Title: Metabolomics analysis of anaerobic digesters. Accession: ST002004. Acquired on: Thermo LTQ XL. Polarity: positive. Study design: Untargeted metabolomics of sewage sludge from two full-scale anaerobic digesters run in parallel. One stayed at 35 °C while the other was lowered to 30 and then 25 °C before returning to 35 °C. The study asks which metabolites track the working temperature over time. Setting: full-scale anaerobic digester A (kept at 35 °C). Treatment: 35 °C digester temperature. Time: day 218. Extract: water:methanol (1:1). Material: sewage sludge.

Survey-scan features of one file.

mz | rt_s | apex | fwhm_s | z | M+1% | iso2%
324.062 | 548 | 9.2e3 | 10 | - | - | -
118.086 | 549 | 3.3e4 | 6 | - | - | -
105.042 | 549 | 1.1e4 | 13 | - | - | -
183.084 | 549 | 1.0e4 | 14 | - | - | -
324.076 | 549 | 9.1e3 | 12 | - | - | -
130.159 | 549 | 3.7e5 | 11 | 1 | 5 | -
60.044 | 549 | 2.7e5 | 6 | - | - | -
162.148 | 549 | 2.0e4 | 13 | - | - | -
286.096 | 549 | 1.4e4 | 22 | - | - | -
60.349 | 549 | 8.7e3 | 30 | - | - | -
158.996 | 550 | 5.4e4 | 32 | - | - | -
155.087 | 550 | 1.3e4 | 13 | - | - | -
382.028 | 550 | 1.1e4 | 34 | - | - | -
114.091 | 551 | 1.6e4 | 24 | - | - | -
112.895 | 551 | 1.4e4 | 33 | - | - | -
164.117 | 551 | 1.3e4 | 4 | - | - | -
338.968 | 551 | 8.3e3 | 18 | - | - | -
59.047 | 552 | 8.8e3 | 31 | - | - | -
275.110 | 553 | 1.1e4 | 15 | - | - | -
286.134 | 553 | 8.2e3 | 8 | - | - | -
286.106 | 554 | 5.6e4 | 13 | - | - | -
286.122 | 554 | 4.9e4 | 8 | - | - | -
247.166 | 554 | 9.0e3 | 19 | - | - | -
164.100 | 554 | 8.4e3 | 7 | - | - | -
60.044 | 555 | 3.1e5 | 7 | - | - | -
326.066 | 555 | 3.3e4 | 16 | - | - | -
288.119 | 555 | 2.7e4 | 4 | - | - | -
153.090 | 555 | 2.2e4 | 18 | - | - | -
348.053 | 555 | 1.2e4 | 33 | - | - | -
665.918 | 555 | 8.2e3 | 4 | - | - | -
203.139 | 556 | 9.8e4 | 12 | - | - | -
117.113 | 556 | 3.4e4 | 19 | - | - | -
316.985 | 556 | 1.3e4 | 55 | - | - | -
222.005 | 556 | 1.3e4 | 58 | - | - | -
182.031 | 556 | 9.3e3 | 35 | - | - | -
120.966 | 557 | 6.3e4 | 52 | - | - | -
319.136 | 557 | 1.7e4 | 11 | - | - | -
335.110 | 557 | 1.2e4 | 16 | - | - | -
179.035 | 557 | 9.8e3 | 7 | - | - | -
171.132 | 557 | 8.7e3 | 13 | - | - | -
